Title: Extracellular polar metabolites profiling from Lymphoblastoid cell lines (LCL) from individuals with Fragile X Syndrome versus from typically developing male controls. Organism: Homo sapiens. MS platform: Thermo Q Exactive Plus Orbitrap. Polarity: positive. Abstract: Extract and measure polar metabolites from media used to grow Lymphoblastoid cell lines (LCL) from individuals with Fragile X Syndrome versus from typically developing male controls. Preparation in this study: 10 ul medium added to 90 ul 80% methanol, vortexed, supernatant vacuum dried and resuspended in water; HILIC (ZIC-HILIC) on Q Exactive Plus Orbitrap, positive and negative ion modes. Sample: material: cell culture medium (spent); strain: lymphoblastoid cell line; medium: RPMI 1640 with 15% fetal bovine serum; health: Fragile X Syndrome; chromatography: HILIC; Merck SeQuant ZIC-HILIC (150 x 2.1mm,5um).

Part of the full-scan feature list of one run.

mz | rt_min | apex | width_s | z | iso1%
300.290 | 2.24 | 9.4e4 | 13 | - | -
250.118 | 2.24 | 8.9e4 | 6 | - | -
87.027 | 2.24 | 8.3e4 | 9 | - | -
212.118 | 2.24 | 7.1e4 | 65 | - | -
484.311 | 2.24 | 5.9e4 | 11 | - | -
550.386 | 2.24 | 5.8e4 | 7 | - | -
508.375 | 2.24 | 5.0e4 | 6 | - | -
184.073 | 2.26 | 1.7e5 | 19 | - | -
342.248 | 2.26 | 1.5e5 | 7 | - | -
316.265 | 2.26 | 1.2e5 | 7 | - | -
364.232 | 2.26 | 1.1e5 | 6 | - | -
480.344 | 2.26 | 1.0e5 | 10 | - | -
325.222 | 2.26 | 1.0e5 | 6 | - | -
289.118 | 2.26 | 8.7e4 | 6 | - | -
208.133 | 2.26 | 5.0e4 | 19 | - | -
281.195 | 2.29 | 2.5e5 | 7 | - | -
352.233 | 2.29 | 2.4e5 | 9 | - | -
518.320 | 2.29 | 2.0e5 | 9 | - | -
583.254 | 2.29 | 1.4e5 | 7 | 1 | 44
372.258 | 2.29 | 1.0e5 | 10 | - | -
494.323 | 2.29 | 1.0e5 | 7 | - | -
334.295 | 2.29 | 8.8e4 | 7 | - | -
213.160 | 2.29 | 6.3e4 | 25 | - | -
91.054 | 2.31 | 3.2e5 | 9 | - | -
353.047 | 2.31 | 2.9e5 | 7 | - | -
288.253 | 2.31 | 2.6e5 | 14 | - | -
77.281 | 2.31 | 2.6e5 | 10 | - | -
328.233 | 2.31 | 2.3e5 | 9 | - | -
520.332 | 2.31 | 2.2e5 | 10 | - | -
311.205 | 2.31 | 2.0e5 | 7 | - | -
237.169 | 2.31 | 1.7e5 | 9 | - | -
91.052 | 2.31 | 1.2e5 | 9 | - | -
482.323 | 2.31 | 1.1e5 | 14 | - | -
371.326 | 2.31 | 1.1e5 | 10 | - | -
306.091 | 2.31 | 1.0e5 | 7 | - | -
257.128 | 2.31 | 1.0e5 | 9 | - | -
564.358 | 2.31 | 1.0e5 | 9 | - | -
482.360 | 2.31 | 7.3e4 | 7 | - | -
102.037 | 2.31 | 5.2e4 | 6 | - | -
560.470 | 2.31 | 4.6e4 | 10 | - | -
196.133 | 2.31 | 4.5e4 | 9 | - | -
92.037 | 2.33 | 4.2e5 | 115 | - | -
476.306 | 2.33 | 3.9e5 | 7 | - | -
230.247 | 2.33 | 3.8e5 | 9 | 1 | 21
347.082 | 2.33 | 2.3e5 | 7 | - | -
177.102 | 2.33 | 1.9e5 | 10 | - | -
617.245 | 2.33 | 1.7e5 | 6 | - | -
198.185 | 2.33 | 1.4e5 | 7 | - | -
136.076 | 2.33 | 1.4e5 | 10 | - | -
86.006 | 2.33 | 8.1e4 | 13 | - | -
178.119 | 2.33 | 4.9e4 | 14 | - | -
289.248 | 2.36 | 2.7e5 | 6 | - | -
353.090 | 2.36 | 2.4e5 | 12 | - | -
354.184 | 2.36 | 1.5e5 | 6 | - | -
180.174 | 2.36 | 1.3e5 | 6 | - | -
686.230 | 2.36 | 1.3e5 | 9 | - | -
468.308 | 2.36 | 1.2e5 | 6 | - | -
358.243 | 2.36 | 1.1e5 | 10 | - | -
289.162 | 2.36 | 1.1e5 | 7 | - | -
274.273 | 2.36 | 1.1e5 | 12 | - | -
208.169 | 2.36 | 9.5e4 | 4 | - | -
585.269 | 2.36 | 9.1e4 | 6 | - | -
727.397 | 2.36 | 8.1e4 | 9 | - | -
170.154 | 2.36 | 6.9e4 | 25 | - | -
272.106 | 2.36 | 6.7e4 | 11 | - | -
123.067 | 2.36 | 5.4e4 | 101 | - | -
299.139 | 2.36 | 4.2e4 | 12 | - | -
432.310 | 2.38 | 3.5e5 | 9 | - | -
414.299 | 2.38 | 3.1e5 | 9 | - | -
333.144 | 2.38 | 2.8e5 | 7 | - | -
450.320 | 2.38 | 2.5e5 | 9 | 1 | 30
240.232 | 2.38 | 1.7e5 | 9 | - | -
314.216 | 2.38 | 1.6e5 | 7 | - | -
304.248 | 2.38 | 1.6e5 | 9 | - | -
297.190 | 2.38 | 1.4e5 | 9 | - | -
211.144 | 2.38 | 1.4e5 | 7 | - | -
169.133 | 2.38 | 1.3e5 | 48 | - | -
308.114 | 2.38 | 1.2e5 | 16 | - | -
231.149 | 2.38 | 1.1e5 | 12 | - | -
205.097 | 2.38 | 6.7e4 | 6 | - | -
261.105 | 2.38 | 6.2e4 | 29 | - | -
74.080 | 2.38 | 6.0e4 | 42 | - | -
87.100 | 2.38 | 5.0e4 | 71 | - | -
200.128 | 2.38 | 3.7e4 | 22 | - | -
318.227 | 2.41 | 1.7e5 | 7 | - | -
533.325 | 2.41 | 1.6e5 | 7 | - | -
371.227 | 2.41 | 1.3e5 | 6 | - | -
236.128 | 2.41 | 5.3e4 | 6 | - | -
212.164 | 2.43 | 3.0e5 | 7 | - | -
327.201 | 2.43 | 2.6e5 | 6 | - | -
321.101 | 2.43 | 1.7e5 | 6 | - | -
230.175 | 2.43 | 1.4e5 | 6 | - | -
403.425 | 2.43 | 1.2e5 | 13 | - | -
163.075 | 2.46 | 3.3e5 | 7 | - | -
162.091 | 2.46 | 2.9e5 | 7 | - | -
229.154 | 2.46 | 2.7e5 | 6 | - | -
306.263 | 2.46 | 2.3e5 | 6 | - | -
316.248 | 2.46 | 1.7e5 | 6 | - | -
148.039 | 2.46 | 1.3e5 | 6 | - | -
220.042 | 2.46 | 1.1e5 | 6 | - | -
315.133 | 2.46 | 6.8e4 | 7 | - | -
146.081 | 2.46 | 4.9e4 | 12 | - | -
284.196 | 2.48 | 3.6e5 | 10 | - | -
907.335 | 2.48 | 2.7e5 | 6 | 1 | 51
862.277 | 2.48 | 2.5e5 | 7 | 1 | 63
256.175 | 2.48 | 2.4e5 | 4 | - | -
192.159 | 2.48 | 2.4e5 | 7 | - | -
133.086 | 2.48 | 2.1e5 | 10 | - | -
325.121 | 2.48 | 1.8e5 | 6 | - | -
320.243 | 2.48 | 1.5e5 | 6 | - | -
215.978 | 2.48 | 1.5e5 | 10 | - | -
198.149 | 2.48 | 1.1e5 | 9 | - | -
163.123 | 2.48 | 1.1e5 | 7 | - | -
237.148 | 2.48 | 9.0e4 | 10 | - | -
305.157 | 2.48 | 9.0e4 | 6 | - | -
313.175 | 2.48 | 5.5e4 | 16 | - | -
198.112 | 2.48 | 5.3e4 | 83 | - | -
261.036 | 2.48 | 5.0e4 | 9 | - | -
159.100 | 2.48 | 4.8e4 | 107 | - | -
288.216 | 2.50 | 2.4e5 | 6 | - | -
232.108 | 2.50 | 1.7e5 | 10 | - | -
271.165 | 2.50 | 1.5e5 | 7 | - | -
89.060 | 2.50 | 1.5e5 | 45 | - | -
261.130 | 2.50 | 1.4e5 | 7 | - | -
515.169 | 2.50 | 8.5e4 | 9 | - | -
111.020 | 2.50 | 8.0e4 | 77 | - | -
156.102 | 2.50 | 5.6e4 | 55 | - | -
158.081 | 2.50 | 4.7e4 | 42 | - | -
269.211 | 2.50 | 4.1e4 | 23 | - | -
258.079 | 2.53 | 1.2e5 | 13 | - | -
134.063 | 2.53 | 9.4e4 | 9 | - | -
208.097 | 2.53 | 6.9e4 | 20 | - | -
279.116 | 2.53 | 6.8e4 | 26 | - | -
188.128 | 2.53 | 6.4e4 | 29 | - | -
115.095 | 2.53 | 6.4e4 | 75 | - | -
186.008 | 2.53 | 4.5e4 | 42 | - | -
90.092 | 2.55 | 3.7e5 | 238 | - | -
274.201 | 2.55 | 1.5e5 | 12 | - | -
159.092 | 2.55 | 1.2e5 | 12 | - | -
240.180 | 2.55 | 7.5e4 | 17 | - | -
117.066 | 2.55 | 6.3e4 | 46 | - | -
191.092 | 2.55 | 5.7e4 | 87 | - | -
135.067 | 2.55 | 4.8e4 | 36 | - | -
106.086 | 2.55 | 4.7e4 | 123 | - | -
121.040 | 2.55 | 4.5e4 | 38 | - | -
151.097 | 2.58 | 1.1e5 | 13 | - | -
217.104 | 2.58 | 8.0e4 | 16 | - | -
147.055 | 2.58 | 6.0e4 | 16 | - | -
173.165 | 2.58 | 5.1e4 | 80 | - | -
141.983 | 2.58 | 5.0e4 | 26 | - | -
125.038 | 2.58 | 4.1e4 | 12 | - | -
298.347 | 2.58 | 4.1e4 | 12 | - | -
136.062 | 2.58 | 4.0e4 | 75 | - | -
169.108 | 2.58 | 3.2e4 | 23 | - | -
360.362 | 2.60 | 1.4e5 | 26 | 1 | 25
83.086 | 2.60 | 4.4e4 | 64 | - | -
121.076 | 2.60 | 3.7e4 | 46 | - | -
296.135 | 2.60 | 3.2e4 | 12 | - | -
242.284 | 2.62 | 1.1e5 | 16 | - | -
307.086 | 2.62 | 6.7e4 | 16 | - | -
436.341 | 2.62 | 4.6e4 | 29 | - | -
228.123 | 2.62 | 4.3e4 | 23 | - | -
198.124 | 2.62 | 3.7e4 | 7 | - | -
144.048 | 2.65 | 1.8e5 | 13 | - | -
126.091 | 2.65 | 6.9e4 | 41 | - | -
227.175 | 2.65 | 6.4e4 | 23 | - | -
226.012 | 2.65 | 4.2e4 | 10 | - | -
684.202 | 2.65 | 4.2e4 | 13 | - | -
173.071 | 2.65 | 4.0e4 | 9 | - | -
115.954 | 2.65 | 3.6e4 | 19 | - | -
311.080 | 2.67 | 8.2e4 | 13 | - | -
157.994 | 2.67 | 4.1e4 | 9 | - | -
86.084 | 2.67 | 3.7e4 | 9 | - | -
141.077 | 2.67 | 2.8e4 | 33 | - | -
127.039 | 2.70 | 4.2e5 | 10 | - | -
152.082 | 2.70 | 2.2e5 | 19 | - | -
76.040 | 2.70 | 1.1e5 | 29 | - | -
178.086 | 2.70 | 1.1e5 | 25 | - | -
173.128 | 2.70 | 5.2e4 | 22 | - | -
161.096 | 2.70 | 5.1e4 | 29 | - | -
124.043 | 2.70 | 4.7e4 | 10 | - | -
196.097 | 2.70 | 3.9e4 | 25 | - | -
154.912 | 2.70 | 3.8e4 | 28 | - | -
113.060 | 2.70 | 3.4e4 | 12 | - | -
186.124 | 2.70 | 3.3e4 | 13 | - | -
145.076 | 2.72 | 3.0e5 | 12 | - | -
142.050 | 2.72 | 1.3e5 | 13 | - | -
249.134 | 2.72 | 9.7e4 | 20 | - | -
145.108 | 2.72 | 4.0e4 | 19 | - | -
122.060 | 2.74 | 4.7e4 | 35 | - | -
183.186 | 2.74 | 3.6e4 | 13 | - | -
150.091 | 2.74 | 3.1e4 | 29 | - | -
187.098 | 2.77 | 4.0e4 | 16 | - | -
237.134 | 2.77 | 3.4e4 | 19 | - | -
189.123 | 2.77 | 2.6e4 | 13 | - | -
174.131 | 2.77 | 2.6e4 | 10 | - | -
138.066 | 2.79 | 2.9e5 | 17 | - | -
138.091 | 2.79 | 1.1e5 | 23 | - | -
238.045 | 2.79 | 6.9e4 | 31 | - | -
133.076 | 2.79 | 4.4e4 | 25 | - | -
758.220 | 2.79 | 4.2e4 | 57 | - | -
171.185 | 2.82 | 1.2e5 | 29 | - | -
156.042 | 2.82 | 5.6e4 | 91 | - | -
201.196 | 2.82 | 5.3e4 | 73 | - | -
152.118 | 2.82 | 3.5e4 | 13 | - | -
161.082 | 2.82 | 3.3e4 | 13 | - | -
110.060 | 2.84 | 9.5e4 | 114 | - | -
99.067 | 2.84 | 4.0e4 | 16 | - | -
100.087 | 2.84 | 3.8e4 | 44 | - | -
198.185 | 2.84 | 3.3e4 | 9 | - | -
346.310 | 2.84 | 2.9e4 | 20 | - | -
283.175 | 2.84 | 2.6e4 | 10 | - | -
333.334 | 2.87 | 1.8e5 | 28 | - | -
107.967 | 2.87 | 7.4e4 | 36 | - | -
164.107 | 2.87 | 3.5e4 | 16 | - | -
184.889 | 2.87 | 3.2e4 | 19 | - | -
151.096 | 2.89 | 4.2e5 | 17 | 1 | 8
120.056 | 2.89 | 5.1e4 | 16 | - | -
88.079 | 2.89 | 4.2e4 | 22 | - | -
149.096 | 2.89 | 3.9e4 | 13 | - | -
71.069 | 2.89 | 3.8e4 | 49 | - | -
185.184 | 2.89 | 3.5e4 | 13 | - | -
902.814 | 2.89 | 2.9e4 | 15 | - | -
876.798 | 2.89 | 2.9e4 | 9 | - | -
168.123 | 2.91 | 4.7e4 | 16 | - | -
113.103 | 2.91 | 4.2e4 | 38 | - | -
130.154 | 2.91 | 3.4e4 | 36 | - | -
175.087 | 2.94 | 8.6e4 | 22 | - | -
85.040 | 2.94 | 3.7e4 | 36 | - | -
150.055 | 2.94 | 2.9e4 | 22 | - | -
207.124 | 2.94 | 2.9e4 | 25 | - | -
265.075 | 2.96 | 1.4e5 | 13 | - | -
369.428 | 2.96 | 3.2e4 | 12 | - | -
86.084 | 2.96 | 2.9e4 | 15 | - | -
129.066 | 2.99 | 5.1e4 | 77 | - | -
182.085 | 2.99 | 4.5e4 | 29 | - | -
225.994 | 2.99 | 4.5e4 | 15 | - | -
75.094 | 2.99 | 3.3e4 | 15 | - | -
201.123 | 2.99 | 3.2e4 | 6 | - | -
166.032 | 2.99 | 3.1e4 | 9 | - | -
206.139 | 3.01 | 2.3e5 | 22 | - | -
223.015 | 3.01 | 6.9e4 | 20 | - | -
684.201 | 3.01 | 3.8e4 | 28 | - | -
532.353 | 3.01 | 2.5e4 | 12 | - | -
357.006 | 3.04 | 1.9e5 | 15 | - | -
211.108 | 3.04 | 1.6e5 | 23 | - | -
298.041 | 3.04 | 7.2e4 | 20 | - | -
256.041 | 3.04 | 6.9e4 | 13 | - | -
290.041 | 3.04 | 4.7e4 | 15 | - | -
359.003 | 3.04 | 3.7e4 | 10 | - | -
331.146 | 3.04 | 2.8e4 | 17 | - | -
355.011 | 3.06 | 3.6e5 | 13 | - | -
464.030 | 3.06 | 1.8e5 | 15 | 1 | 40
118.069 | 3.06 | 1.6e5 | 20 | - | -
221.017 | 3.06 | 1.6e5 | 22 | - | -
296.043 | 3.06 | 1.5e5 | 22 | - | -
224.029 | 3.06 | 7.6e4 | 19 | - | -
134.063 | 3.06 | 7.0e4 | 25 | - | -
262.088 | 3.06 | 4.8e4 | 16 | - | -
74.099 | 3.06 | 4.2e4 | 13 | - | -
260.072 | 3.06 | 4.1e4 | 13 | - | -
395.107 | 3.06 | 3.7e4 | 19 | - | -
161.071 | 3.06 | 3.7e4 | 17 | - | -
664.456 | 3.06 | 2.9e4 | 17 | - | -
400.068 | 3.08 | 1.3e5 | 15 | - | -
402.064 | 3.08 | 7.9e4 | 15 | - | -
116.053 | 3.11 | 9.4e4 | 22 | - | -
484.004 | 3.11 | 3.7e4 | 10 | - | -
101.116 | 3.11 | 3.2e4 | 16 | - | -
99.100 | 3.11 | 3.0e4 | 13 | - | -
181.108 | 3.13 | 1.3e5 | 28 | - | -
203.183 | 3.13 | 1.2e5 | 22 | - | -
174.055 | 3.13 | 7.5e4 | 22 | - | -
186.185 | 3.13 | 4.8e4 | 41 | - | -
318.279 | 3.13 | 3.6e4 | 10 | - | -
425.446 | 3.13 | 3.5e4 | 13 | - | -
455.112 | 3.13 | 3.1e4 | 10 | - | -
902.812 | 3.13 | 2.9e4 | 6 | - | -
133.105 | 3.13 | 2.8e4 | 12 | - | -
206.154 | 3.13 | 2.5e4 | 12 | - | -
211.119 | 3.16 | 9.1e4 | 23 | - | -
168.102 | 3.16 | 5.1e4 | 61 | - | -
213.232 | 3.16 | 4.6e4 | 16 | - | -
551.631 | 3.16 | 4.3e4 | 55 | - | -
560.470 | 3.16 | 4.3e4 | 74 | - | -
205.108 | 3.16 | 3.5e4 | 17 | - | -
255.134 | 3.16 | 3.2e4 | 19 | - | -
93.041 | 3.16 | 3.1e4 | 20 | - | -
164.107 | 3.16 | 3.1e4 | 17 | - | -
510.169 | 3.16 | 2.9e4 | 12 | - | -
226.180 | 3.16 | 2.8e4 | 10 | - | -
105.034 | 3.18 | 1.5e5 | 28 | - | -
123.050 | 3.18 | 1.2e5 | 12 | - | -
174.112 | 3.18 | 5.8e4 | 45 | - | -
132.056 | 3.18 | 5.5e4 | 73 | - | -
201.123 | 3.18 | 3.8e4 | 13 | - | -
259.201 | 3.18 | 3.1e4 | 10 | - | -
260.185 | 3.21 | 2.4e5 | 41 | 1 | 15
180.065 | 3.21 | 8.9e4 | 25 | - | -
753.082 | 3.21 | 6.0e4 | 10 | - | -
76.076 | 3.21 | 5.9e4 | 42 | - | -
285.200 | 3.21 | 4.2e4 | 26 | - | -
189.123 | 3.21 | 3.5e4 | 9 | - | -
130.164 | 3.21 | 3.1e4 | 25 | - | -
226.107 | 3.23 | 1.9e5 | 45 | - | -
399.027 | 3.23 | 1.9e5 | 19 | 1 | 23
277.118 | 3.23 | 4.3e4 | 13 | - | -
113.112 | 3.23 | 3.9e4 | 30 | - | -
155.047 | 3.23 | 3.1e4 | 22 | - | -
124.052 | 3.25 | 3.2e5 | 9 | - | -
146.060 | 3.25 | 7.6e4 | 16 | - | -
113.090 | 3.25 | 6.2e4 | 136 | - | -
123.048 | 3.25 | 5.0e4 | 14 | - | -
269.211 | 3.25 | 4.5e4 | 33 | - | -
127.050 | 3.25 | 4.5e4 | 74 | - | -
152.107 | 3.25 | 4.3e4 | 28 | - | -
130.032 | 3.25 | 4.2e4 | 12 | - | -
214.971 | 3.25 | 3.8e4 | 36 | - | -
287.080 | 3.25 | 3.6e4 | 51 | - | -
188.110 | 3.25 | 3.0e4 | 26 | - | -
112.089 | 3.25 | 2.8e4 | 14 | - | -
80.050 | 3.28 | 3.9e5 | 20 | - | -
203.081 | 3.28 | 8.0e4 | 29 | - | -
179.073 | 3.28 | 7.6e4 | 29 | - | -
251.102 | 3.28 | 4.5e4 | 20 | - | -
775.062 | 3.28 | 3.9e4 | 9 | - | -
283.175 | 3.28 | 3.5e4 | 29 | - | -
429.278 | 3.28 | 3.5e4 | 12 | - | -
425.137 | 3.30 | 4.4e5 | 20 | 1 | 25
119.060 | 3.30 | 1.1e5 | 13 | - | -
313.175 | 3.30 | 6.1e4 | 78 | - | -
237.134 | 3.30 | 5.2e4 | 20 | - | -
111.044 | 3.30 | 4.8e4 | 80 | - | -
228.123 | 3.30 | 4.3e4 | 23 | - | -
153.113 | 3.30 | 3.7e4 | 12 | - | -
158.081 | 3.30 | 3.0e4 | 9 | - | -
902.815 | 3.30 | 2.8e4 | 9 | - | -
164.082 | 3.33 | 1.0e5 | 19 | - | -
339.264 | 3.33 | 5.6e4 | 54 | - | -
103.087 | 3.33 | 4.8e4 | 60 | - | -
161.082 | 3.33 | 4.4e4 | 36 | - | -
177.077 | 3.33 | 3.4e4 | 12 | - | -
89.073 | 3.33 | 3.0e4 | 13 | - | -
86.060 | 3.35 | 4.2e5 | 12 | - | -
186.112 | 3.35 | 9.3e4 | 38 | - | -
265.118 | 3.35 | 6.0e4 | 39 | - | -
125.038 | 3.35 | 5.2e4 | 54 | - | -
133.079 | 3.35 | 4.9e4 | 65 | - | -
123.070 | 3.35 | 4.8e4 | 9 | - | -
388.341 | 3.35 | 4.5e4 | 61 | - | -
203.139 | 3.35 | 3.6e4 | 19 | - | -
112.039 | 3.35 | 3.6e4 | 19 | - | -
664.456 | 3.35 | 3.2e4 | 13 | - | -
133.133 | 3.35 | 3.2e4 | 16 | - | -
97.040 | 3.37 | 1.9e5 | 17 | - | -
160.097 | 3.37 | 1.1e5 | 33 | - | -
235.119 | 3.37 | 9.9e4 | 13 | - | -
212.103 | 3.37 | 4.5e4 | 10 | - | -
322.139 | 3.37 | 3.7e4 | 7 | - | -
150.058 | 3.40 | 1.6e5 | 13 | - | -
172.096 | 3.40 | 1.3e5 | 42 | - | -
252.053 | 3.40 | 1.2e5 | 13 | - | -
184.108 | 3.40 | 5.9e4 | 43 | - | -
198.123 | 3.40 | 5.2e4 | 55 | - | -
181.133 | 3.40 | 4.2e4 | 60 | - | -
172.112 | 3.40 | 3.8e4 | 70 | - | -
214.099 | 3.40 | 3.5e4 | 20 | - | -
188.074 | 3.40 | 3.1e4 | 9 | - | -
330.165 | 3.42 | 7.0e4 | 28 | - | -
170.117 | 3.42 | 6.1e4 | 52 | - | -
117.960 | 3.42 | 4.4e4 | 74 | - | -
199.108 | 3.42 | 4.1e4 | 44 | - | -
206.084 | 3.42 | 3.5e4 | 17 | - | -
147.092 | 3.42 | 3.4e4 | 12 | - | -
126.077 | 3.42 | 3.3e4 | 23 | - | -
89.108 | 3.45 | 6.7e4 | 87 | - | -
399.250 | 3.45 | 5.2e4 | 116 | - | -
302.123 | 3.45 | 4.0e4 | 46 | - | -
121.076 | 3.45 | 4.0e4 | 15 | - | -
235.080 | 3.45 | 3.5e4 | 17 | - | -
86.084 | 3.45 | 3.2e4 | 28 | - | -
234.918 | 3.45 | 2.7e4 | 15 | - | -
250.093 | 3.47 | 4.6e4 | 12 | - | -
220.119 | 3.47 | 3.7e4 | 19 | - | -
145.108 | 3.47 | 2.9e4 | 26 | - | -
91.055 | 3.50 | 1.8e5 | 32 | - | -
263.096 | 3.50 | 1.5e5 | 19 | - | -
165.077 | 3.50 | 6.0e4 | 136 | - | -
197.128 | 3.50 | 3.7e4 | 46 | - | -
234.185 | 3.50 | 3.3e4 | 9 | - | -
261.121 | 3.50 | 3.3e4 | 10 | - | -
115.954 | 3.50 | 2.9e4 | 17 | - | -
140.037 | 3.50 | 2.8e4 | 9 | - | -
152.093 | 3.50 | 2.7e4 | 9 | - | -
154.086 | 3.52 | 9.7e4 | 35 | - | -
272.185 | 3.52 | 7.0e4 | 29 | - | -
102.066 | 3.52 | 5.5e4 | 132 | - | -
182.085 | 3.52 | 5.0e4 | 32 | - | -
178.097 | 3.52 | 5.0e4 | 25 | - | -
130.065 | 3.52 | 4.8e4 | 52 | - | -
